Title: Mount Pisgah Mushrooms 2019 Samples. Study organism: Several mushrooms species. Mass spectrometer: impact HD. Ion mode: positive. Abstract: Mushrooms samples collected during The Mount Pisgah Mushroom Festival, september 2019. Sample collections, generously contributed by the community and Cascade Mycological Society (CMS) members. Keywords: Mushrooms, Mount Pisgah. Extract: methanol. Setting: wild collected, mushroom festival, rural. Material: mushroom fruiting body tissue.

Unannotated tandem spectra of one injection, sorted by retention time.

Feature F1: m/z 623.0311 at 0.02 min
| m/z | rel. int. |
|---|---|
| 623.0322 | 100 |
| 540.0034 | 83 |
| 477.9846 | 28 |
| 558.0151 | 26 |
| 475.9904 | 16 |
| 455.9806 | 15 |
| 393.9625 | 14 |
| 413.9694 | 12 |
| 415.9647 | 10 |
| 331.9429 | 9 |
| 541.0086 | 9 |
| 351.9511 | 7 |
| 457.9802 | 5 |
| 289.9307 | 4 |

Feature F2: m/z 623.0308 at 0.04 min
| m/z | rel. int. |
|---|---|
| 623.0314 | 100 |
| 540.0034 | 88 |
| 558.0152 | 28 |
| 477.9852 | 27 |
| 475.9901 | 21 |
| 393.9615 | 19 |
| 455.9824 | 15 |
| 413.9702 | 12 |
| 415.9661 | 11 |
| 541.0062 | 9 |
| 331.9424 | 8 |
| 351.9499 | 8 |
| 289.9301 | 6 |
| 457.9780 | 5 |

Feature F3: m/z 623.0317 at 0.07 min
| m/z | rel. int. |
|---|---|
| 623.0319 | 100 |
| 540.0043 | 83 |
| 477.9846 | 35 |
| 558.0154 | 25 |
| 393.9633 | 19 |
| 475.9897 | 17 |
| 455.9819 | 14 |
| 415.9668 | 10 |
| 413.9702 | 9 |
| 331.9443 | 8 |
| 541.0089 | 7 |
| 457.9750 | 6 |
| 351.9490 | 5 |
| 269.9218 | 4 |

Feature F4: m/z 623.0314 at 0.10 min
| m/z | rel. int. |
|---|---|
| 623.0318 | 100 |
| 540.0040 | 82 |
| 477.9840 | 30 |
| 558.0142 | 24 |
| 475.9895 | 18 |
| 393.9634 | 16 |
| 455.9812 | 12 |
| 415.9635 | 10 |
| 413.9713 | 10 |
| 351.9498 | 8 |
| 331.9440 | 7 |
| 541.0055 | 7 |
| 289.9293 | 5 |
| 457.9786 | 5 |

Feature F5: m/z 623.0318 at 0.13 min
| m/z | rel. int. |
|---|---|
| 623.0313 | 100 |
| 540.0045 | 84 |
| 477.9849 | 28 |
| 558.0145 | 24 |
| 393.9623 | 18 |
| 475.9877 | 16 |
| 455.9830 | 15 |
| 415.9658 | 11 |
| 413.9707 | 10 |
| 541.0054 | 10 |
| 331.9429 | 9 |
| 351.9503 | 5 |
| 457.9779 | 5 |
| 289.9315 | 4 |

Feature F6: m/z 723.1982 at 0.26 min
| m/z | rel. int. |
|---|---|
| 381.0710 | 100 |
| 248.8808 | 17 |
| 382.0747 | 14 |
| 383.0697 | 10 |
| 249.9821 | 3 |

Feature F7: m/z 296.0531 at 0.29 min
| m/z | rel. int. |
|---|---|
| 104.0790 | 100 |
| 236.9757 | 23 |
| 86.0662 | 22 |
| 120.0545 | 10 |
| 296.0509 | 4 |
| 94.9012 | 4 |
| 84.0513 | 4 |

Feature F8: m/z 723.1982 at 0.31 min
| m/z | rel. int. |
|---|---|
| 381.0708 | 100 |
| 382.0743 | 15 |
| 383.0707 | 10 |
| 248.8804 | 4 |

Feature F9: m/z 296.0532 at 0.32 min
| m/z | rel. int. |
|---|---|
| 104.0785 | 100 |
| 236.9753 | 26 |
| 86.0661 | 24 |
| 296.0525 | 12 |
| 120.0557 | 10 |
| 105.0813 | 9 |
| 71.0403 | 6 |
| 258.1209 | 5 |
| 110.0443 | 4 |
| 230.1212 | 4 |
| 116.0459 | 4 |
| 84.0513 | 4 |
| 112.0137 | 3 |

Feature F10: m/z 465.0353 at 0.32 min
| m/z | rel. int. |
|---|---|
| 122.8981 | 100 |
| 381.0729 | 50 |
| 198.9655 | 40 |
| 240.9799 | 35 |
| 180.9530 | 25 |
| 120.0399 | 23 |
| 124.8971 | 19 |
| 199.9661 | 15 |
| 463.0609 | 14 |
| 245.0329 | 13 |
| 241.9790 | 12 |
| 216.9797 | 11 |
| 296.0588 | 10 |
| 200.9667 | 9 |

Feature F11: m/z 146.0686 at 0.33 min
| m/z | rel. int. |
|---|---|
| 86.0297 | 100 |
| 87.0141 | 49 |
| 84.0136 | 29 |
| 146.0683 | 19 |
| 83.0301 | 12 |
| 111.0292 | 12 |
| 113.0452 | 5 |
| 113.0028 | 4 |
| 69.0013 | 4 |
| 70.0327 | 4 |
| 68.0176 | 3 |

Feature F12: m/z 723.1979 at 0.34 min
| m/z | rel. int. |
|---|---|
| 381.0705 | 100 |
| 382.0739 | 15 |
| 383.0707 | 10 |

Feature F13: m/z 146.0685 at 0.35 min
| m/z | rel. int. |
|---|---|
| 86.0300 | 100 |
| 87.0143 | 42 |
| 84.0139 | 41 |
| 146.0688 | 15 |
| 69.0006 | 11 |
| 111.0286 | 7 |
| 83.0305 | 6 |
| 70.0319 | 5 |
| 130.0244 | 4 |

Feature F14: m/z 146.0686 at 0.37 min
| m/z | rel. int. |
|---|---|
| 86.0299 | 100 |
| 87.0139 | 34 |
| 84.0136 | 30 |
| 146.0681 | 15 |
| 69.0011 | 8 |
| 111.0272 | 7 |
| 70.0328 | 6 |
| 87.0328 | 6 |
| 128.0560 | 6 |
| 84.0504 | 6 |
| 83.0294 | 5 |
| 130.0730 | 4 |

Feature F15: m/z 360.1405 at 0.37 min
| m/z | rel. int. |
|---|---|
| 84.9979 | 100 |
| 145.0257 | 96 |
| 127.0133 | 82 |
| 96.9992 | 44 |
| 163.0383 | 23 |
| 109.0010 | 20 |
| 115.0129 | 11 |
| 175.0972 | 11 |
| 99.0157 | 10 |
| 86.0670 | 8 |
| 81.0030 | 7 |
| 114.0267 | 7 |
| 157.1119 | 7 |
| 103.0107 | 6 |

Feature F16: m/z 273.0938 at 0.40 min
| m/z | rel. int. |
|---|---|
| 84.0138 | 100 |
| 126.0285 | 39 |
| 82.0343 | 34 |
| 136.0370 | 31 |
| 137.0393 | 30 |
| 80.0186 | 22 |
| 130.0239 | 21 |
| 144.0421 | 15 |
| 108.0175 | 15 |
| 98.0308 | 13 |
| 194.0611 | 9 |
| 86.0665 | 9 |
| 67.0086 | 8 |
| 192.0460 | 8 |

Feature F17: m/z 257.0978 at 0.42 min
| m/z | rel. int. |
|---|---|
| 84.0140 | 100 |
| 82.0345 | 64 |
| 130.0246 | 26 |
| 128.0451 | 21 |
| 194.0611 | 21 |
| 86.0663 | 10 |
| 148.0520 | 10 |
| 240.0710 | 9 |
| 150.0683 | 8 |
| 84.0506 | 7 |
| 124.9741 | 6 |
| 83.0190 | 6 |
| 73.9914 | 6 |
| 122.0330 | 6 |

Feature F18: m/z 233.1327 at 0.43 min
| m/z | rel. int. |
|---|---|
| 86.0664 | 100 |
| 84.9979 | 28 |
| 84.0145 | 18 |
| 74.0284 | 15 |
| 120.0536 | 14 |
| 72.0489 | 12 |
| 132.0765 | 10 |
| 100.0472 | 9 |
| 130.0249 | 7 |
| 152.0478 | 6 |
| 164.0124 | 6 |
| 154.0632 | 5 |
| 102.0279 | 5 |
| 69.0377 | 5 |

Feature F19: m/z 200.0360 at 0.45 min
| m/z | rel. int. |
|---|---|
| 136.0145 | 100 |
| 108.0167 | 24 |
| 109.0008 | 21 |
| 118.0022 | 8 |
| 80.0186 | 7 |
| 154.0265 | 5 |
| 137.0182 | 5 |
| 86.0665 | 4 |

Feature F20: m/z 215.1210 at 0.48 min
| m/z | rel. int. |
|---|---|
| 116.0436 | 100 |
| 72.0488 | 62 |
| 70.0327 | 44 |
| 100.0459 | 11 |
| 136.0149 | 8 |
| 167.0135 | 5 |
| 164.9951 | 5 |
| 138.0780 | 5 |
| 154.0648 | 5 |
| 86.0666 | 4 |
| 109.0023 | 4 |
| 121.0508 | 4 |
| 110.0434 | 3 |

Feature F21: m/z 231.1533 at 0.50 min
| m/z | rel. int. |
|---|---|
| 86.0663 | 100 |
| 84.9980 | 73 |
| 116.0436 | 26 |
| 72.0486 | 19 |
| 70.0338 | 14 |
| 74.0287 | 14 |
| 84.0501 | 10 |
| 142.0625 | 8 |
| 172.0744 | 8 |
| 144.0789 | 8 |
| 229.1373 | 7 |
| 112.0508 | 6 |
| 69.0369 | 5 |
| 84.0133 | 5 |

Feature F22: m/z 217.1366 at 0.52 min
| m/z | rel. int. |
|---|---|
| 72.0488 | 100 |
| 116.0441 | 71 |
| 70.0325 | 33 |
| 86.0664 | 26 |
| 132.0776 | 10 |
| 174.0692 | 9 |
| 117.0470 | 7 |
| 100.0477 | 7 |
| 124.0494 | 6 |
| 172.0184 | 5 |
| 200.0520 | 5 |
| 201.0471 | 5 |
| 124.9963 | 5 |
| 118.0612 | 5 |

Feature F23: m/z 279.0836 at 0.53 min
| m/z | rel. int. |
|---|---|
| 233.0753 | 100 |
| 279.0834 | 77 |
| 234.0791 | 13 |
| 120.0543 | 12 |
| 216.0485 | 4 |
| 164.0121 | 4 |

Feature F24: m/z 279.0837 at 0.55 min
| m/z | rel. int. |
|---|---|
| 233.0753 | 100 |
| 279.0836 | 79 |
| 234.0791 | 14 |
| 120.0543 | 11 |
| 216.0473 | 5 |
| 164.0123 | 4 |

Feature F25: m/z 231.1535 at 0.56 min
| m/z | rel. int. |
|---|---|
| 86.0664 | 100 |
| 84.9980 | 75 |
| 72.0490 | 33 |
| 116.0438 | 31 |
| 74.0281 | 15 |
| 70.0336 | 11 |
| 144.0796 | 10 |
| 132.0778 | 10 |
| 173.0612 | 9 |
| 112.0478 | 8 |
| 172.0746 | 6 |
| 69.0382 | 5 |
| 84.0145 | 4 |
| 84.0512 | 4 |

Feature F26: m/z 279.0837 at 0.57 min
| m/z | rel. int. |
|---|---|
| 233.0753 | 100 |
| 279.0835 | 76 |
| 234.0798 | 12 |
| 120.0543 | 9 |
| 216.0482 | 5 |
| 164.0122 | 4 |

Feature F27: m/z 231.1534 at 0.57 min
| m/z | rel. int. |
|---|---|
| 86.0663 | 100 |
| 84.9980 | 57 |
| 116.0437 | 33 |
| 72.0488 | 26 |
| 74.0287 | 14 |
| 132.0766 | 12 |
| 70.0331 | 10 |
| 84.0139 | 9 |
| 112.0485 | 9 |
| 87.0692 | 7 |
| 69.0379 | 6 |
| 144.0770 | 4 |
| 187.1229 | 4 |
| 120.0543 | 4 |

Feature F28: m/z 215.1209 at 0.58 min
| m/z | rel. int. |
|---|---|
| 116.0439 | 100 |
| 72.0490 | 36 |
| 70.0324 | 34 |
| 136.0155 | 19 |
| 86.0657 | 12 |
| 100.0482 | 8 |
| 109.0012 | 7 |
| 84.0496 | 6 |
| 108.0154 | 5 |
| 124.0499 | 4 |
| 182.0747 | 3 |

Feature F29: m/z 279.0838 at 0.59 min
| m/z | rel. int. |
|---|---|
| 233.0755 | 100 |
| 279.0838 | 76 |
| 234.0794 | 14 |
| 216.0477 | 5 |
| 120.0543 | 4 |
| 164.0121 | 4 |

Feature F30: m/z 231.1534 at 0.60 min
| m/z | rel. int. |
|---|---|
| 86.0662 | 100 |
| 84.9980 | 49 |
| 72.0489 | 43 |
| 116.0440 | 25 |
| 74.0285 | 15 |
| 70.0332 | 14 |
| 132.0784 | 9 |
| 69.0377 | 7 |
| 87.0698 | 5 |
| 110.0425 | 5 |
| 84.0511 | 5 |
| 84.0143 | 4 |
| 173.0609 | 4 |
| 112.0486 | 4 |
